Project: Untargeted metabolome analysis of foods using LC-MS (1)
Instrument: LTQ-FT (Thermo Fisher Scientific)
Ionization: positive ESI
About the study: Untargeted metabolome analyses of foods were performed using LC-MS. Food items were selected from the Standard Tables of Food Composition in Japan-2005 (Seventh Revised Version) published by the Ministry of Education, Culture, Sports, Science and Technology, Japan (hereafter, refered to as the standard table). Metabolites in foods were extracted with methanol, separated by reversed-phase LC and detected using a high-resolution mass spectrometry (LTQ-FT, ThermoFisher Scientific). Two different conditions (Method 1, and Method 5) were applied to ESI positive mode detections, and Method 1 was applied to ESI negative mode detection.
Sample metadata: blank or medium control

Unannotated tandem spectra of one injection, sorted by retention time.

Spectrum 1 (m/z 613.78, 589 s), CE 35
584.93 100
572.74 63

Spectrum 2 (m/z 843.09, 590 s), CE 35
842.88 100
829.05 44
560.30 27
405.47 14

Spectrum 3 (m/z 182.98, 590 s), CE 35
141.82 100

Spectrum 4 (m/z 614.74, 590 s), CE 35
585.88 100

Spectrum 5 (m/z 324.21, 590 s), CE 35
269.17 100
268.21 15
201.75 14
133.31 9
315.83 9
283.98 8
251.06 7
307.16 5

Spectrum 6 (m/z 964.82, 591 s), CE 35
944.64 100
908.53 67

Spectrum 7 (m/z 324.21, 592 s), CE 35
269.24 100
268.24 27
213.18 6
306.93 6

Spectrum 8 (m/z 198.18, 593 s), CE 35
83.01 100
121.10 80
111.14 72
96.88 63
69.04 57
78.98 49
156.19 45
107.05 38
94.92 38
181.29 30
157.00 29
180.11 22
66.81 20
112.42 18
163.12 16
139.15 15
95.97 14
114.18 14
81.27 14
138.12 13
124.88 12
99.93 11

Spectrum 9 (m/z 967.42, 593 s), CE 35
950.09 100
421.84 89
866.12 31
618.31 15

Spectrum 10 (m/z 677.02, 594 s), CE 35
670.15 100
676.79 53

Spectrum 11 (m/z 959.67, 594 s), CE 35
450.04 100

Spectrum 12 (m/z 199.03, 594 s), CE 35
157.98 100
107.09 54
139.07 37
83.07 35
108.15 30
153.03 25
121.01 25
100.19 25
163.01 23
144.08 21
81.00 19
163.97 17
109.15 15
112.99 14
114.78 14
111.07 13
180.93 11
123.94 11
92.91 6

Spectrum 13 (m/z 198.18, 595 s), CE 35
156.95 100
107.11 79
97.10 72
83.02 69
128.05 60
94.93 51
69.02 27
121.24 24
98.59 17
155.93 16
79.01 15
92.82 14
109.04 14
138.06 14
84.96 13
71.89 13
180.08 10
113.97 9
103.07 8

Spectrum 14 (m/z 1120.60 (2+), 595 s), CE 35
1993.26 100
1935.03 73
1969.66 54
1980.02 51
1990.90 33
1875.64 33
1990.11 30
1996.07 28
1979.11 28
1948.50 26
1982.18 25
1989.30 23
1987.19 21
1999.17 21
1980.91 20
1999.84 19
1974.02 15
1914.91 14
1918.43 13
1974.92 12
1962.43 12
1966.72 11

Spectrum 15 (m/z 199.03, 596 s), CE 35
157.86 100
181.04 54
120.92 33
110.95 33
97.06 31
164.07 16
139.16 13
99.72 13
141.93 12
140.78 12
182.19 11
107.10 11
68.74 10
66.87 10
108.05 8
128.00 6
101.99 5
113.92 5

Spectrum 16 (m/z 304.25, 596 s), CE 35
262.97 100
286.80 90
264.09 36
248.05 25
258.92 21
256.36 16
280.69 14
180.72 14

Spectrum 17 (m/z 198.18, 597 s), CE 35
157.06 100
82.99 77
180.03 56
97.07 53
128.20 50
180.82 45
96.21 41
121.05 40
95.01 32
125.08 32
163.23 30
81.04 30
106.91 25
111.07 22
113.98 19
92.75 17
156.15 15
123.07 14
85.76 13
135.16 11
109.05 10
100.07 8

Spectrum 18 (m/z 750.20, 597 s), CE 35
716.56 100

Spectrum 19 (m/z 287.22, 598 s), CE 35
259.33 100
246.09 62
269.18 53
198.98 32
245.14 24
162.70 22
246.83 17

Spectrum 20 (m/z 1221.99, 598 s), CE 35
1090.15 100
1222.21 89
858.17 13
990.04 13
766.89 12
875.90 10
1091.06 10
978.92 9
424.94 9
890.18 8
990.94 8
978.19 6
665.77 6
777.76 5
666.45 5
636.23 4
877.76 3
954.95 3

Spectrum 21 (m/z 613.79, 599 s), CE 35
596.95 100
543.19 73

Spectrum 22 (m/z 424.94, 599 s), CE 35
388.50 100
378.95 97
273.15 43
407.52 27
396.10 18
375.32 14

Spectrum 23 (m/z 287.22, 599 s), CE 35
177.12 100
198.94 56
143.08 49
189.16 47
163.08 36
225.06 35
180.71 29
121.20 19
268.90 16

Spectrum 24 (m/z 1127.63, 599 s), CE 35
707.26 100
367.30 36
542.86 27

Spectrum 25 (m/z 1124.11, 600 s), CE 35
791.55 100
369.65 40

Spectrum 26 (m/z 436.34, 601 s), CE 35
391.07 100
307.97 7
418.41 5
318.89 3
260.94 2
234.19 2
238.09 2

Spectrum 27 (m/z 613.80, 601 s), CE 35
613.89 100
576.98 89
569.71 73
596.05 33

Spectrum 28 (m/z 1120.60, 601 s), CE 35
597.62 100

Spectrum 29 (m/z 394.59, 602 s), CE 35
366.82 100
199.02 60
377.28 32
353.94 16
348.18 14

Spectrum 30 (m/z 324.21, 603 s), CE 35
268.24 100
212.15 3
